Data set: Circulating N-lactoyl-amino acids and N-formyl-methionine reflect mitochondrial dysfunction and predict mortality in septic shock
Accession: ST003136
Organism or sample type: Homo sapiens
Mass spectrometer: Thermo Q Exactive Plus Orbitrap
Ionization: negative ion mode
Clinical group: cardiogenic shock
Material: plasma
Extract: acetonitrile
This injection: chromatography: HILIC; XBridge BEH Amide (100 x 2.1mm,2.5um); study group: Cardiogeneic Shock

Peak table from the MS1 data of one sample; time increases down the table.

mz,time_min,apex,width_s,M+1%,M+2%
364.961,11.25,6.9e4,259,-,-
191.011,11.39,3.8e4,44,-,-
122.025,11.52,8.8e4,13,-,-
305.023,11.54,9.9e4,369,-,-
246.950,11.54,3.8e4,262,-,-
191.011,11.67,4.1e4,95,-,-
174.947,11.76,2.5e5,307,-,-
156.991,11.96,4.7e5,9,-,-
116.929,11.98,6.4e5,54,-,-
156.991,12.18,5.4e5,157,-,-
191.029,12.24,4.4e4,110,-,-
191.013,12.36,4.2e4,8,-,-
191.013,12.44,4.1e4,13,-,-
91.030,12.58,1.0e5,11,-,-
234.914,12.60,4.9e4,190,-,-
176.936,12.62,3.6e4,190,-,-
91.030,12.71,1.0e5,45,-,-
191.013,12.75,3.3e4,22,-,-
143.916,13.46,2.4e5,100,-,-
252.925,13.46,7.6e4,181,-,-
195.914,13.46,3.7e4,77,-,-
274.891,13.46,3.3e4,96,-,-
274.881,13.48,7.4e4,87,-,-
177.903,13.48,3.4e4,67,-,-
428.838,13.48,3.3e4,74,41,-
99.926,13.52,1.1e5,93,-,-
192.912,13.55,3.0e5,79,-,-
273.883,13.55,1.8e5,82,-,-
194.899,13.55,3.5e4,33,-,-
118.933,13.55,3.3e4,74,-,-
351.870,13.59,4.0e4,58,-,-
255.881,13.61,7.2e4,91,-,-
350.861,13.63,1.7e5,81,-,-
284.920,13.63,7.1e4,75,-,-
216.854,13.63,6.1e4,49,-,-
270.889,13.63,4.7e4,79,-,-
134.895,13.63,3.9e4,74,-,-
197.903,13.63,3.4e4,82,-,-
273.891,13.66,1.7e5,93,-,-
135.030,13.70,5.7e4,99,-,-
